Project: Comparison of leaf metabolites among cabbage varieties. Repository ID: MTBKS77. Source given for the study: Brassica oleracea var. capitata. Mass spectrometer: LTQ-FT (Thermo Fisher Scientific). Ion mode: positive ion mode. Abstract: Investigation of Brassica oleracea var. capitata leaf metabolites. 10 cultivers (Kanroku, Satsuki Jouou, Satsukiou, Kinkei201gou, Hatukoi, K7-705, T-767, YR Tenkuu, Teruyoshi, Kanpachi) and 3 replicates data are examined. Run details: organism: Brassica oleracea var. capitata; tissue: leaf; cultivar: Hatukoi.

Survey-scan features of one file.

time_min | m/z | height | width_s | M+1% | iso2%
32.08 | 378.039 | 5.1e4 | 32 | - | -
32.08 | 309.997 | 1.5e4 | 10 | - | -
32.08 | 546.277 | 1.1e4 | 12 | - | -
32.08 | 610.305 | 1.0e4 | 101 | - | -
32.08 | 726.377 | 9.4e3 | 24 | - | -
32.08 | 324.207 | 9.0e3 | 12 | - | -
32.11 | 540.938 | 1.0e4 | 14 | - | -
32.11 | 540.927 | 9.7e3 | 38 | - | -
32.11 | 391.284 | 7.9e3 | 20 | - | -
32.14 | 834.407 | 9.0e3 | 20 | - | -
32.24 | 379.044 | 7.3e3 | 28 | - | -
32.28 | 382.029 | 2.6e4 | 40 | - | -
32.28 | 810.453 | 1.0e4 | 38 | - | -
32.31 | 224.185 | 1.6e4 | 26 | - | -
32.31 | 309.997 | 1.4e4 | 14 | - | -
32.31 | 726.344 | 1.1e4 | 10 | - | -
32.34 | 249.206 | 1.9e4 | 24 | - | -
32.34 | 612.289 | 1.2e4 | 47 | - | -
32.34 | 1101.736 | 1.2e4 | 50 | - | -
32.34 | 693.448 | 1.1e4 | 34 | - | -
32.34 | 640.286 | 8.9e3 | 22 | - | -
32.34 | 235.173 | 8.7e3 | 170 | - | -
32.34 | 223.527 | 7.4e3 | 16 | - | -
32.41 | 469.348 | 9.1e3 | 28 | - | -
32.44 | 309.997 | 1.5e4 | 12 | - | -
32.44 | 695.463 | 1.0e4 | 16 | - | -
32.47 | 381.035 | 3.1e4 | 24 | - | -
32.47 | 610.273 | 2.1e4 | 68 | - | -
32.47 | 495.114 | 2.0e4 | 79 | - | -
32.47 | 726.377 | 8.3e3 | 16 | - | -
32.51 | 315.093 | 1.5e4 | 14 | - | -
32.54 | 198.185 | 1.2e4 | 68 | - | -
32.57 | 541.281 | 3.0e4 | 126 | - | -
32.57 | 377.046 | 1.2e4 | 18 | - | -
32.57 | 1102.738 | 7.0e3 | 10 | - | -
32.61 | 380.022 | 2.4e4 | 634 | - | -
32.61 | 249.206 | 1.8e4 | 18 | - | -
32.61 | 1102.621 | 1.1e4 | 55 | - | -
32.61 | 545.944 | 1.0e4 | 14 | - | -
32.61 | 811.440 | 7.4e3 | 22 | - | -
32.64 | 381.035 | 3.1e4 | 39 | - | -
32.64 | 308.000 | 1.8e4 | 30 | - | -
32.64 | 309.997 | 1.0e4 | 8 | - | -
32.70 | 1126.685 | 1.2e4 | 37 | - | -
32.70 | 834.407 | 8.9e3 | 10 | - | -
32.74 | 1146.753 | 9.3e3 | 28 | - | -
32.74 | 573.487 | 9.1e3 | 34 | - | -
32.77 | 198.185 | 1.0e4 | 26 | - | -
32.77 | 266.227 | 9.2e3 | 36 | - | -
32.80 | 844.458 | 1.0e4 | 12 | - | -
32.84 | 382.029 | 2.6e4 | 8 | - | -
32.87 | 1119.764 | 8.3e3 | 20 | - | -
32.90 | 266.235 | 7.5e3 | 27 | - | -
32.93 | 812.419 | 9.5e3 | 35 | - | -
32.93 | 640.285 | 9.1e3 | 12 | - | -
32.97 | 309.997 | 1.6e4 | 20 | - | -
32.97 | 608.267 | 1.1e4 | 45 | - | -
33.00 | 1147.756 | 8.2e3 | 25 | - | -
33.03 | 380.038 | 1.7e4 | 31 | - | -
33.03 | 685.451 | 7.9e3 | 33 | - | -
33.03 | 727.329 | 7.1e3 | 43 | - | -
33.07 | 378.039 | 5.0e4 | 59 | - | -
33.07 | 726.377 | 1.1e4 | 22 | - | -
33.07 | 810.954 | 9.8e3 | 83 | - | -
33.10 | 811.401 | 2.2e4 | 12 | - | -
33.10 | 693.448 | 1.5e4 | 51 | - | -
33.10 | 469.347 | 1.0e4 | 12 | - | -
33.10 | 377.046 | 9.9e3 | 27 | - | -
33.10 | 1120.648 | 9.6e3 | 22 | - | -
33.10 | 818.397 | 7.8e3 | 14 | - | -
33.13 | 249.206 | 1.9e4 | 25 | - | -
33.20 | 729.525 | 8.7e3 | 12 | - | -
33.23 | 382.029 | 2.5e4 | 33 | - | -
33.23 | 726.345 | 1.2e4 | 20 | - | -
33.26 | 704.522 | 9.4e3 | 27 | - | -
33.29 | 381.035 | 3.1e4 | 14 | - | -
33.29 | 610.273 | 1.9e4 | 33 | - | -
33.29 | 249.206 | 1.9e4 | 16 | - | -
33.29 | 224.185 | 1.8e4 | 18 | - | -
33.33 | 469.339 | 1.1e4 | 181 | - | -
33.36 | 266.232 | 4.9e4 | 41 | - | -
33.36 | 811.903 | 1.5e4 | 28 | - | -
33.39 | 316.284 | 2.7e4 | 10 | - | -
33.42 | 309.997 | 1.4e4 | 33 | - | -
33.46 | 311.994 | 9.4e3 | 16 | - | -
33.46 | 541.614 | 9.1e3 | 20 | - | -
33.49 | 545.944 | 8.5e3 | 35 | - | -
33.49 | 378.017 | 7.4e3 | 18 | - | -
33.52 | 495.114 | 1.8e4 | 97 | - | -
33.52 | 308.000 | 1.6e4 | 49 | - | -
33.56 | 249.206 | 1.6e4 | 28 | - | -
33.56 | 559.341 | 9.1e3 | 37 | - | -
33.56 | 1123.750 | 7.4e3 | 43 | - | -
33.56 | 540.622 | 7.0e3 | 49 | - | -
33.59 | 726.344 | 1.2e4 | 29 | - | -
33.59 | 223.525 | 1.2e4 | 10 | - | -
33.62 | 707.431 | 9.6e3 | 20 | - | -
33.62 | 811.440 | 8.5e3 | 43 | - | -
33.62 | 727.329 | 8.5e3 | 87 | - | -
33.62 | 382.037 | 7.5e3 | 33 | - | -
